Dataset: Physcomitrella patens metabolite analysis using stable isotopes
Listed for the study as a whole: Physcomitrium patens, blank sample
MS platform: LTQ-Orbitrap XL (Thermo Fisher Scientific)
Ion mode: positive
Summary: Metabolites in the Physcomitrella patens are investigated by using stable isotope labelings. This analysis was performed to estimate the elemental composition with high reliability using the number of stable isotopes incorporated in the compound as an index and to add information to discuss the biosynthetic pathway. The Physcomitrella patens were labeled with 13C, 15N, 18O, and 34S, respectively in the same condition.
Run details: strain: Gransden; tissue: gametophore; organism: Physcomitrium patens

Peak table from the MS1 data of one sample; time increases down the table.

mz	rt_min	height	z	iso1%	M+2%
578.621	17.21	1.8e4	-	-	-
578.645	17.21	1.7e4	-	-	-
373.367	17.21	1.6e4	-	-	-
578.597	17.21	1.5e4	-	-	-
411.186	17.23	5.5e4	1	20	-
261.148	17.23	2.8e4	-	-	-
261.140	17.23	2.1e4	-	-	-
652.846	17.26	2.3e4	2	61	-
205.092	17.26	2.1e4	-	-	-
135.101	17.29	5.9e4	-	-	-
321.184	17.29	5.2e4	-	-	-
604.144	17.29	2.0e4	-	-	-
209.092	17.29	1.7e4	-	-	-
111.020	17.32	1.4e5	-	-	-
112.018	17.32	7.3e4	-	-	-
575.151	17.32	5.4e4	1	30	-
184.961	17.32	4.0e4	-	-	-
184.986	17.32	3.0e4	-	-	-
230.985	17.32	3.0e4	-	-	-
171.065	17.32	3.0e4	-	-	-
233.980	17.32	2.9e4	-	-	-
464.999	17.32	2.7e4	-	-	-
191.954	17.32	2.6e4	-	-	-
234.977	17.32	2.5e4	-	-	-
201.008	17.32	2.3e4	-	-	-
506.026	17.32	2.1e4	-	-	-
279.004	17.32	1.8e4	-	-	-
404.119	17.32	1.8e4	-	-	-
156.966	17.32	1.8e4	-	-	-
259.050	17.32	1.7e4	-	-	-
250.991	17.32	1.5e4	-	-	-
100.510	17.32	1.4e4	-	-	-
398.291	17.35	1.4e5	1	23	-
214.655	17.35	8.9e4	2	21	-
195.088	17.35	8.8e4	-	-	-
394.022	17.35	5.6e4	1	12	-
368.155	17.35	5.1e4	1	11	-
393.014	17.35	3.7e4	-	-	-
398.166	17.35	2.3e4	-	-	-
397.993	17.35	1.6e4	-	-	-
381.139	17.35	1.6e4	-	-	-
428.302	17.35	1.5e4	-	-	-
371.061	17.39	1.4e5	1	16	-
283.175	17.39	1.3e5	1	10	-
758.141	17.39	7.2e4	1	33	-
328.233	17.39	4.9e4	-	-	-
353.050	17.39	4.5e4	-	-	-
466.007	17.39	3.6e4	1	20	-
231.170	17.39	1.8e4	-	-	-
369.040	17.39	1.7e4	-	-	-
327.108	17.39	1.7e4	-	-	-
393.043	17.39	1.4e4	-	-	-
117.091	17.43	9.1e4	-	-	-
519.230	17.43	5.8e4	1	23	-
135.104	17.43	3.7e4	-	-	-
459.676	17.43	2.2e4	2	47	-
234.018	17.43	2.1e4	-	-	-
235.026	17.43	2.0e4	-	-	-
115.527	17.43	2.0e4	-	-	-
178.134	17.47	4.9e4	-	-	-
157.083	17.47	4.0e4	-	-	-
222.652	17.47	3.4e4	2	31	-
166.144	17.47	2.6e4	-	-	-
536.198	17.47	2.4e4	1	25	-
420.114	17.47	1.6e4	-	-	-
119.107	17.51	4.9e4	-	-	-
304.285	17.51	2.0e4	1	17	-
565.272	17.51	1.7e4	-	-	-
145.068	17.51	1.4e4	-	-	-
371.641	17.55	4.4e4	2	26	-
396.150	17.55	2.7e4	-	-	-
475.156	17.55	2.4e4	1	23	-
201.147	17.55	1.8e4	-	-	-
361.113	17.55	1.4e4	-	-	-
171.149	17.59	1.2e5	-	-	-
316.212	17.59	9.8e4	1	14	-
110.020	17.59	8.1e4	-	-	-
548.161	17.59	4.3e4	1	27	-
458.129	17.59	1.6e4	-	-	-
356.218	17.63	2.4e4	-	-	-
367.160	17.63	1.6e4	-	-	-
223.660	17.63	1.4e4	-	-	-
419.118	17.68	1.4e5	1	18	-
422.138	17.68	3.4e4	-	-	-
383.097	17.68	3.2e4	-	-	-
195.065	17.68	2.3e4	-	-	-
423.240	17.68	1.5e4	-	-	-
648.272	17.72	3.4e4	1	31	-
266.102	17.72	2.4e4	-	-	-
386.647	17.76	1.8e4	2	35	-
390.140	17.80	1.2e5	1	19	-
261.181	17.80	1.1e5	1	12	-
600.215	17.80	7.9e4	1	22	-
265.112	17.85	4.8e4	-	-	-
281.066	17.85	2.4e4	-	-	-
294.861	17.85	1.5e4	3	44	-
214.655	17.85	1.5e4	2	25	-
147.044	17.89	6.4e4	-	-	-
670.318	17.89	2.6e4	1	28	-
392.218	17.89	2.3e4	-	-	-
